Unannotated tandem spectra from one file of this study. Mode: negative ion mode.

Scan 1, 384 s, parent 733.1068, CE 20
194.0448  31
212.0018  32
250.0028  37
286.0032  40
292.0139  120
304.0135  50
305.9941  111
324.0730  40
346.0530  27
348.0043  55
362.0195  50
366.0140  35
370.0780  65
377.9914  43
392.0589  38
404.0292  31
408.0288  427
416.0296  29
422.0399  37
435.0513  354
459.0516  158
477.0620  76
521.0519  325
538.0513  70
539.0621  161
556.0620  29
557.0727  999
733.1063  112

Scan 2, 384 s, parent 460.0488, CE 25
113.0243  45
150.0559  23
175.0247  33
193.0353  22
194.0459  114
216.0279  842
238.0104  29
247.9654  290
264.9207  31
283.9418  31
303.9552  22
392.0602  999
414.0437  39
423.9976  71

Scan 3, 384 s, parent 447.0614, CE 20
96.9590  81
113.0232  26
181.0494  28
222.9916  28
237.0073  54
265.0024  252
279.0180  272
301.0556  37
341.0337  48
401.0548  999
402.0582  164

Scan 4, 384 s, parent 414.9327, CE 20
96.9591  94
113.0232  28
232.8736  999
235.9776  21
250.8842  208
292.8948  175
310.0294  50
311.9932  29
396.9298  22
414.9319  251

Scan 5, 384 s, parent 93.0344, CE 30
65.0394  50
93.0343  999

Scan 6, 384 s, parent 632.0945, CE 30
181.0506  137
217.0177  54
261.0076  999

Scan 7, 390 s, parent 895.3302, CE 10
96.9587  25
895.3284  999

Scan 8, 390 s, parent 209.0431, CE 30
79.9568  20
83.0109  999
96.9596  78
97.0654  69
118.9415  100
129.0188  30
137.0579  48
165.9024  56
166.9102  56
168.8895  64
209.0428  263

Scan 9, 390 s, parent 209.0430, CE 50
57.0337  49
59.0130  39
78.9583  38
79.9568  255
80.9645  103
83.0109  419
83.0497  117
83.9299  32
95.9515  73
96.9595  494
97.0653  999
98.0239  30
98.0683  39
99.9250  39
100.9326  26
103.9195  79
104.9274  123
118.9415  448
124.0065  25
127.8695  46
136.8992  29
137.0575  51
151.8866  159
152.9168  45
165.9023  85
166.9101  99
168.8893  129
185.8921  40

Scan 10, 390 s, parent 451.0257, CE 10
96.9594  15
214.0175  218
215.0211  12
219.0507  24
330.8414  10
451.0253  999

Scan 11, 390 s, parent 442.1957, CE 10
398.1686  17
442.1947  999

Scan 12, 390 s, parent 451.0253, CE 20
214.0171  999
215.0208  61
451.0259  116

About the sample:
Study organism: Homo sapiens
Dataset: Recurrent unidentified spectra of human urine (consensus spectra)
